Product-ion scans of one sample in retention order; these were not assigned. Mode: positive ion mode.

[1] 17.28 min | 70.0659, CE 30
70.0659	100
68.0502	5

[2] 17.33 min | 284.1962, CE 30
209.0918	100
251.1134	65
268.1399	59
226.1183	52
208.1078	36
225.1343	21
267.1559	14
181.0969	14
70.0658	5
210.0954	4
112.0870	4
115.0867	4
243.1446	4
269.1440	4
252.1169	4
250.1294	4
227.1218	3

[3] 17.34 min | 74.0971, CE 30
74.0971	100
72.0815	26
55.0551	1

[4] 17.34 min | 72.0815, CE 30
72.0815	100
55.0551	5
70.0659	1
57.0582	1

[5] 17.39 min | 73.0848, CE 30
73.0848	100
55.0551	84
57.0582	14

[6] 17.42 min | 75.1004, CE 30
75.1005	100
73.0849	28

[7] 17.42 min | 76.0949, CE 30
74.0971	100
76.0949	15

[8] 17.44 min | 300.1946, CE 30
212.0949	100
213.0986	8

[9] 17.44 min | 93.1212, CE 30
76.0949	100
75.0915	16
74.0882	4

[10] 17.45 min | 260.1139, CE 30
258.1557	100
199.1075	64
214.1296	39
123.0554	25
155.0814	17
241.1292	14
200.1109	12
197.1031	12
215.1338	6
181.0967	5
60.0565	4
242.1328	4
70.0658	4

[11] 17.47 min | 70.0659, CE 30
70.0659	100
68.0503	4

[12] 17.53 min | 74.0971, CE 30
74.0971	100
72.0815	29
55.0551	1

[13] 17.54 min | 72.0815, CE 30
72.0815	100
55.0551	5
70.0659	1
57.0582	1

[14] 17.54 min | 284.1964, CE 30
209.0918	100
251.1134	67
268.1400	61
226.1183	51
208.1078	33
225.1343	19
267.1559	14
181.0969	14
210.0952	7
269.1438	5
115.0867	5
112.0871	5
252.1171	5
209.1282	4
268.1755	4
70.0658	4
250.1294	4
212.0947	4
243.1448	4
227.1221	3

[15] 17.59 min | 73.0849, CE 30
73.0848	100
55.0551	82
57.0581	11

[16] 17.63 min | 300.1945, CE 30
212.0948	100
213.0984	9

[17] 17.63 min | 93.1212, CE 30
76.0949	100
75.0915	13
74.0882	4

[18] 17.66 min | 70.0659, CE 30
70.0658	100
68.0503	4

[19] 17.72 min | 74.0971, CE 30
74.0971	100
72.0815	24
55.0551	1

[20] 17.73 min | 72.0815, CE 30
72.0815	100
55.0551	5
70.0659	2
57.0582	1

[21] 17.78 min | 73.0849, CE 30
73.0849	100
55.0551	77

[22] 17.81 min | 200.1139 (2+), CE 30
200.1140	100
198.1850	27
141.0657	24
183.0875	23
84.0813	20
129.1022	14
123.0805	10
254.1247	6
74.0971	6
158.0922	6
272.1356	5
198.1488	5
154.1588	5
72.0814	4
141.0004	4
141.0544	4
181.1221	4
85.0653	4
181.0970	4
100.0761	3
113.0598	3
183.1126	3
95.0858	3
70.0658	3
153.1021	3
69.0706	2
86.0970	2
97.0653	2
184.0904	2
195.0762	2
271.1505	2
130.0863	1
111.1171	1
109.1014	1
121.1012	1
182.1175	1

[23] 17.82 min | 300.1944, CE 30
212.0948	100
213.0985	7

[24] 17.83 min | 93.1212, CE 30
76.0949	100
75.0915	15
74.0882	5

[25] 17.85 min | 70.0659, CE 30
70.0658	100
68.0502	5

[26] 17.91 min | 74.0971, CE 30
74.0971	100
72.0815	21
55.0551	1

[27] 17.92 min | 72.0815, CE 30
72.0815	100
55.0551	5
70.0659	2
57.0582	1

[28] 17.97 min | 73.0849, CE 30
73.0848	100
55.0551	77
57.0581	14

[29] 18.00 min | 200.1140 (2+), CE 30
200.1140	100
183.0876	22
141.0658	22
198.1852	19
84.0814	17
129.1023	12
123.0806	9
254.1240	6
74.0971	6
272.1349	4
158.0922	4
72.0815	4
198.1485	3
85.0653	3
141.0545	3
271.1506	3
195.0762	3
69.0706	2
113.0600	2
181.1224	2
86.0969	2
100.0761	2
141.0004	2
70.0657	1
128.1434	1
181.0968	1
143.0814	1
153.1022	1
97.0652	1
128.0816	1
154.0864	1
202.1297	1
60.0564	1
184.0904	1
155.0704	1
154.1590	1

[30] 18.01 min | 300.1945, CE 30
212.0948	100
213.0986	8

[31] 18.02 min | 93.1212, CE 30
76.0949	100
75.0915	16
74.0882	3

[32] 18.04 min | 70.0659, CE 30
70.0659	100
68.0503	4

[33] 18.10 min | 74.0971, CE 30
74.0971	100
72.0815	22
55.0551	1

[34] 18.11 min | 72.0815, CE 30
72.0815	100
55.0551	5
70.0659	2
57.0582	1

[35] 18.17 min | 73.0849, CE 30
73.0848	100
55.0551	70
57.0582	20

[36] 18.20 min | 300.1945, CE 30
212.0948	100
213.0986	7

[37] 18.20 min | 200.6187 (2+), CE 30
84.0813	100
141.0658	48
183.0875	44
129.1022	36
202.1296	35
272.1348	32
254.1245	28
72.0815	24
271.1507	21
143.0815	19
200.6193	18
128.0817	15
123.0806	14
199.1076	14
202.1800	14
85.0654	13
158.0923	13
74.0972	13
171.0945	11
154.1589	11
70.0658	10
195.0767	9
69.0707	9
113.0599	8
128.1434	8
60.0564	8
141.0003	7
202.1911	7
67.0549	7
130.0862	7
86.0967	6
212.1028	6
191.6138	4
182.1174	4
97.0652	4
155.0814	4

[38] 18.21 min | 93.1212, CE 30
76.0948	100
75.0915	15
74.0882	4

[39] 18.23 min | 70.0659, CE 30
70.0659	100
68.0502	4

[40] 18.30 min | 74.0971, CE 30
74.0971	100
72.0815	22
55.0551	1

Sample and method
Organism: Mus musculus gut microbiota
Mass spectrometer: Thermo Q Exactive Orbitrap
Method: HILIC positive mode
Material: culture medium of fecal microbiota
Dose: 4 g/L
Treatment: 13C-cellulose
Time: 24 h
Sample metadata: matrix: Media
Data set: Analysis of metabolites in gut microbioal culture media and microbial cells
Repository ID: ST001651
